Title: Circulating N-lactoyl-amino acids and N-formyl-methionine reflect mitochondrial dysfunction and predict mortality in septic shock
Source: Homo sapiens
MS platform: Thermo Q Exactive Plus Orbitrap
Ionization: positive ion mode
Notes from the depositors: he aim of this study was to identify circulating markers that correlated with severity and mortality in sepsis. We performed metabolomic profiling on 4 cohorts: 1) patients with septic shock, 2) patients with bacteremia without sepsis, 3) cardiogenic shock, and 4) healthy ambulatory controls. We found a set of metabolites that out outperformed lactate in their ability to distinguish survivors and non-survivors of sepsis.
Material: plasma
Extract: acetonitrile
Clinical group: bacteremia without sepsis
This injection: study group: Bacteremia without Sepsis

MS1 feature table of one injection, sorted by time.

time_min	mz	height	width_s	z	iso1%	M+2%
6.37	95.060	1.3e5	14	-	-	-
6.37	264.090	1.1e5	11	-	-	-
6.37	263.087	8.4e4	7	-	-	-
6.37	716.942	7.6e4	8	-	-	-
6.37	90.055	7.1e4	19	-	-	-
6.37	375.139	6.7e4	5	-	-	-
6.37	130.086	6.5e4	21	-	-	-
6.37	276.144	5.9e4	8	-	-	-
6.37	572.236	5.0e4	12	-	-	-
6.39	102.091	8.0e5	19	-	-	-
6.39	447.107	5.4e5	7	1	24	-
6.39	359.124	2.8e5	13	-	-	-
6.39	129.139	2.0e5	11	-	-	-
6.39	491.071	1.1e5	5	-	-	-
6.39	81.045	9.3e4	23	-	-	-
6.39	82.052	6.2e4	16	-	-	-
6.39	464.883	6.1e4	7	-	-	-
6.39	457.161	5.2e4	10	-	-	-
6.39	126.103	5.0e4	12	-	-	-
6.39	262.129	4.4e4	11	-	-	-
6.41	162.113	1.2e6	24	1	8	-
6.41	274.910	7.9e5	8	-	-	-
6.41	171.169	7.1e5	24	1	7	-
6.41	318.900	3.4e5	10	-	-	-
6.41	340.882	3.2e5	8	-	-	-
6.41	263.124	2.0e5	8	-	-	-
6.41	402.882	1.8e5	8	-	-	-
6.41	430.162	1.2e5	11	-	-	-
6.41	348.070	1.0e5	17	-	-	-
6.41	424.864	9.2e4	7	-	-	-
6.41	486.865	8.2e4	6	-	-	-
6.41	386.124	8.2e4	13	-	-	-
6.41	76.076	8.0e4	22	-	-	-
6.41	501.199	7.5e4	11	-	-	-
6.41	184.920	7.1e4	7	-	-	-
6.41	153.159	6.3e4	19	-	-	-
6.41	118.050	5.6e4	21	-	-	-
6.41	112.087	5.6e4	13	-	-	-
6.41	486.839	5.2e4	6	-	-	-
6.43	257.074	3.5e5	7	-	-	-
6.43	188.176	2.4e5	13	1	11	-
6.43	279.056	1.3e5	6	-	-	-
6.43	232.129	1.0e5	5	-	-	-
6.43	257.062	8.8e4	7	-	-	-
6.43	285.120	8.5e4	7	-	-	-
6.43	570.847	5.0e4	6	-	-	-
6.45	191.066	2.1e5	10	-	-	-
6.45	371.187	1.8e5	11	-	-	-
6.45	337.153	1.4e5	11	-	-	-
6.45	399.128	1.1e5	9	-	-	-
6.45	301.038	6.9e4	6	-	-	-
6.45	245.113	6.9e4	7	-	-	-
6.45	213.048	6.8e4	6	-	-	-
6.45	349.111	6.3e4	5	-	-	-
6.45	265.116	5.0e4	12	-	-	-
6.47	360.150	1.2e5	14	-	-	-
6.47	288.004	5.4e4	11	-	-	-
6.47	484.158	5.3e4	6	-	-	-
6.49	124.087	3.9e5	25	-	-	-
6.49	114.066	3.6e5	25	-	-	-
6.49	368.002	2.0e5	6	-	-	-
6.49	145.097	1.2e5	6	-	-	-
6.49	342.017	1.0e5	6	-	-	-
6.52	346.020	7.2e5	6	1	10	-
6.52	204.913	5.2e5	4	-	-	-
6.52	320.035	4.7e5	7	-	-	-
6.52	246.924	3.7e5	4	-	-	-
6.52	75.055	3.3e5	12	-	-	-
6.52	270.885	2.2e5	4	-	-	-
6.52	286.916	1.7e5	4	-	-	-
6.52	365.203	1.3e5	6	-	-	-
6.52	70.065	1.3e5	5	-	-	-
6.52	260.074	9.4e4	9	-	-	-
6.52	371.223	8.9e4	5	-	-	-
6.52	122.071	5.2e4	18	-	-	-
6.54	205.118	9.5e5	22	1	9	-
6.54	284.870	5.9e5	7	-	-	-
6.54	364.171	5.4e5	5	-	-	-
6.54	189.087	4.1e5	6	-	-	-
6.54	286.104	2.3e5	6	-	-	-
6.54	456.998	2.2e5	7	1	20	-
6.54	106.050	1.8e5	10	-	-	-
6.54	217.082	1.7e5	6	-	-	-
6.54	88.039	1.3e5	4	-	-	-
6.54	171.076	1.1e5	13	-	-	-
6.54	123.055	1.1e5	18	-	-	-
6.54	204.123	9.5e4	19	-	-	-
6.54	497.095	9.2e4	4	-	-	-
6.54	152.071	9.0e4	22	-	-	-
6.54	135.096	8.8e4	21	-	-	-
6.54	136.062	8.4e4	21	-	-	-
6.54	311.124	6.3e4	7	-	-	-
6.54	214.090	6.3e4	21	-	-	-
6.54	96.044	6.0e4	19	-	-	-
6.54	568.732	5.8e4	6	-	-	-
6.54	439.984	5.7e4	5	-	-	-
6.54	87.055	5.6e4	18	-	-	-
6.54	126.055	5.3e4	15	-	-	-
6.54	172.133	5.2e4	21	-	-	-
6.54	286.865	5.0e4	7	-	-	-
